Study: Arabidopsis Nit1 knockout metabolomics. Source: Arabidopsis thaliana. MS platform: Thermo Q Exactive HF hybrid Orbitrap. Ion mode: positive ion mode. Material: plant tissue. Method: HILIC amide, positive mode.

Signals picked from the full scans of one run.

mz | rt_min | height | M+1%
367.079 | 5.35 | 1.7e6 | 17
538.165 | 5.35 | 1.0e6 | 35
520.341 | 5.36 | 2.0e6 | 27
485.143 | 5.36 | 9.1e5 | 18
464.213 | 5.36 | 9.1e5 | 23
148.061 | 5.36 | 7.3e5 | -
88.051 | 5.36 | 1.3e6 | -
366.128 | 5.36 | 6.3e5 | -
559.310 | 5.36 | 5.0e5 | 31
496.340 | 5.37 | 2.0e6 | -
127.073 | 5.37 | 8.1e5 | -
507.272 | 5.38 | 1.1e6 | 34
298.150 | 5.39 | 1.4e6 | 11
99.055 | 5.39 | 1.2e6 | 7
548.312 | 5.39 | 7.6e5 | 26
489.262 | 5.39 | 6.3e5 | 22
319.079 | 5.40 | 2.0e6 | 12
81.045 | 5.40 | 6.6e5 | -
303.105 | 5.40 | 2.5e6 | 11
134.081 | 5.40 | 1.7e6 | 5
118.086 | 5.40 | 7.5e5 | 11
277.104 | 5.40 | 6.7e5 | -
382.208 | 5.40 | 6.0e5 | 24
155.054 | 5.40 | 5.1e5 | -
310.148 | 5.41 | 3.4e6 | 16
130.050 | 5.41 | 1.4e6 | -
497.344 | 5.42 | 5.0e5 | -
191.049 | 5.43 | 2.1e6 | 6
528.181 | 5.43 | 9.3e5 | 28
366.128 | 5.43 | 6.6e5 | -
518.325 | 5.44 | 1.4e6 | 25
275.111 | 5.44 | 1.1e6 | 15
220.108 | 5.44 | 1.0e6 | 12
291.084 | 5.44 | 8.2e5 | -
376.161 | 5.44 | 5.4e5 | 21
402.122 | 5.45 | 2.1e6 | 22
240.069 | 5.45 | 1.9e6 | 12
366.178 | 5.45 | 1.4e6 | 18
357.104 | 5.45 | 1.1e6 | -
807.346 | 5.45 | 7.8e5 | 59
179.110 | 5.46 | 4.2e6 | 8
118.032 | 5.46 | 2.6e6 | 2
118.065 | 5.46 | 2.6e6 | 9
103.054 | 5.46 | 1.5e6 | 11
253.128 | 5.46 | 1.2e6 | 18
390.213 | 5.46 | 8.7e5 | 16
399.217 | 5.46 | 6.4e5 | -
379.119 | 5.46 | 5.2e5 | -
93.070 | 5.46 | 5.0e5 | -
270.155 | 5.47 | 1.9e6 | 11
341.163 | 5.47 | 1.6e6 | 22
552.208 | 5.47 | 9.8e5 | 27
234.124 | 5.47 | 8.7e5 | 14
126.066 | 5.47 | 1.2e6 | -
531.128 | 5.47 | 9.4e5 | 21
279.120 | 5.47 | 8.7e5 | 9
131.064 | 5.47 | 7.6e5 | -
556.240 | 5.47 | 7.4e5 | 34
72.081 | 5.48 | 5.9e5 | -
414.162 | 5.48 | 5.8e5 | -
460.145 | 5.48 | 5.7e5 | -
91.054 | 5.49 | 1.7e6 | -
96.081 | 5.50 | 2.6e6 | 8
127.123 | 5.50 | 2.6e6 | -
441.100 | 5.50 | 1.0e6 | -
458.239 | 5.50 | 7.4e5 | -
105.070 | 5.50 | 6.2e5 | -
307.177 | 5.50 | 1.8e6 | 25
436.077 | 5.50 | 9.6e5 | -
229.107 | 5.50 | 6.1e5 | -
145.050 | 5.50 | 6.0e5 | -
146.064 | 5.51 | 4.0e6 | -
321.108 | 5.51 | 3.5e6 | 15
89.526 | 5.51 | 2.7e6 | -
453.103 | 5.51 | 2.6e6 | 16
89.528 | 5.51 | 1.7e6 | -
84.081 | 5.51 | 1.6e6 | -
130.065 | 5.51 | 1.5e6 | -
397.165 | 5.51 | 6.0e5 | 38
263.089 | 5.51 | 5.5e5 | -
175.039 | 5.52 | 2.8e6 | 12
340.079 | 5.52 | 2.4e6 | -
225.076 | 5.52 | 7.6e5 | -
394.076 | 5.52 | 7.2e5 | -
378.102 | 5.52 | 7.0e5 | -
148.079 | 5.53 | 3.7e6 | -
147.044 | 5.53 | 2.7e6 | 9
119.049 | 5.53 | 1.6e6 | 5
310.132 | 5.53 | 1.2e6 | -
395.131 | 5.53 | 1.1e6 | -
191.143 | 5.53 | 6.8e5 | -
74.071 | 5.53 | 2.7e6 | -
647.272 | 5.53 | 1.2e6 | 39
77.039 | 5.53 | 6.1e5 | -
214.102 | 5.54 | 6.5e5 | -
217.089 | 5.54 | 5.2e5 | -
84.081 | 5.55 | 3.8e6 | 5
406.171 | 5.55 | 1.0e6 | 22
214.078 | 5.55 | 8.9e5 | -
74.071 | 5.56 | 4.3e6 | -
158.081 | 5.56 | 3.0e6 | -
427.101 | 5.56 | 6.5e5 | -
440.130 | 5.56 | 5.7e5 | -
385.124 | 5.57 | 4.2e6 | 18
92.037 | 5.57 | 1.1e6 | -
488.141 | 5.57 | 8.3e5 | 30
235.100 | 5.57 | 8.1e5 | -
467.203 | 5.57 | 6.2e5 | 15
94.759 | 5.57 | 5.2e5 | -
156.113 | 5.59 | 4.5e6 | -
102.128 | 5.59 | 2.8e6 | -
130.098 | 5.60 | 1.6e6 | 4
158.081 | 5.61 | 3.1e6 | -
129.102 | 5.61 | 2.5e6 | -
104.107 | 5.61 | 1.9e6 | -
69.290 | 5.61 | 8.6e5 | -
69.291 | 5.61 | 5.6e5 | -
287.110 | 5.62 | 2.9e6 | 12
303.084 | 5.62 | 2.6e6 | 12
229.107 | 5.62 | 1.0e6 | 17
145.050 | 5.62 | 6.6e5 | -
627.190 | 5.62 | 5.4e5 | 20
368.192 | 5.63 | 2.4e6 | 17
127.123 | 5.63 | 1.8e6 | -
389.121 | 5.63 | 8.8e5 | 17
373.147 | 5.63 | 6.2e5 | -
118.065 | 5.64 | 1.9e6 | -
104.107 | 5.64 | 1.6e6 | -
556.240 | 5.64 | 1.3e6 | 27
577.169 | 5.64 | 9.2e5 | 30
561.195 | 5.64 | 6.5e5 | 38
214.101 | 5.64 | 5.8e5 | -
84.045 | 5.65 | 1.0e6 | -
190.098 | 5.66 | 1.2e6 | 13
134.118 | 5.66 | 5.0e5 | -
584.234 | 5.66 | 5.0e5 | 34
268.104 | 5.67 | 9.9e5 | -
430.157 | 5.67 | 8.9e5 | 12
60.056 | 5.67 | 7.0e5 | -
517.203 | 5.67 | 6.0e5 | 22
140.155 | 5.67 | 6.7e5 | -
223.094 | 5.68 | 1.1e6 | -
511.158 | 5.68 | 9.6e5 | 25
74.060 | 5.68 | 6.0e5 | -
466.293 | 5.69 | 4.1e6 | 23
495.163 | 5.69 | 9.9e5 | 23
388.161 | 5.69 | 6.0e5 | 17
479.189 | 5.69 | 5.9e5 | 26
457.207 | 5.71 | 1.9e6 | 23
103.062 | 5.71 | 9.0e5 | -
191.143 | 5.71 | 7.1e5 | 12
490.229 | 5.71 | 7.0e5 | 20
208.064 | 5.71 | 6.0e5 | -
439.197 | 5.71 | 5.2e5 | 43
120.102 | 5.71 | 1.6e6 | -
414.140 | 5.71 | 8.2e5 | 19
516.180 | 5.71 | 5.4e5 | 25
522.182 | 5.71 | 5.0e5 | 32
74.060 | 5.72 | 3.7e6 | -
340.079 | 5.72 | 7.1e5 | -
114.066 | 5.72 | 5.6e5 | -
454.229 | 5.73 | 9.8e5 | -
398.203 | 5.73 | 8.5e5 | -
160.076 | 5.73 | 7.8e5 | -
114.037 | 5.74 | 2.5e6 | 4
163.040 | 5.74 | 2.2e6 | -
82.065 | 5.74 | 1.7e6 | -
147.075 | 5.74 | 1.2e6 | -
87.026 | 5.74 | 1.1e6 | -
309.083 | 5.74 | 9.0e5 | -
85.524 | 5.74 | 6.8e5 | -
178.036 | 5.74 | 6.6e5 | -
616.086 | 5.74 | 3.2e6 | 24
422.061 | 5.74 | 1.6e6 | 14
294.101 | 5.74 | 1.2e6 | 7
130.069 | 5.74 | 9.8e5 | -
504.157 | 5.74 | 8.6e5 | 24
81.022 | 5.74 | 7.3e5 | -
212.059 | 5.74 | 7.0e5 | -
291.072 | 5.74 | 5.6e5 | -
128.053 | 5.74 | 5.6e5 | -
81.023 | 5.74 | 5.1e5 | -
272.113 | 5.75 | 3.3e6 | 12
214.102 | 5.76 | 7.4e5 | -
77.039 | 5.76 | 5.3e5 | -
113.071 | 5.77 | 1.6e6 | -
119.016 | 5.77 | 9.0e5 | -
137.027 | 5.78 | 3.1e6 | 4
102.128 | 5.78 | 2.3e6 | -
163.133 | 5.78 | 2.1e6 | -
366.176 | 5.79 | 2.5e6 | 19
133.080 | 5.79 | 7.7e5 | -
147.048 | 5.80 | 3.9e6 | 7
575.504 | 5.80 | 3.7e6 | 39
388.146 | 5.80 | 2.5e6 | 16
387.126 | 5.80 | 1.7e6 | 14
852.559 | 5.80 | 1.6e6 | 41
401.141 | 5.80 | 1.3e6 | -
365.070 | 5.80 | 1.2e6 | 13
119.053 | 5.80 | 1.1e6 | -
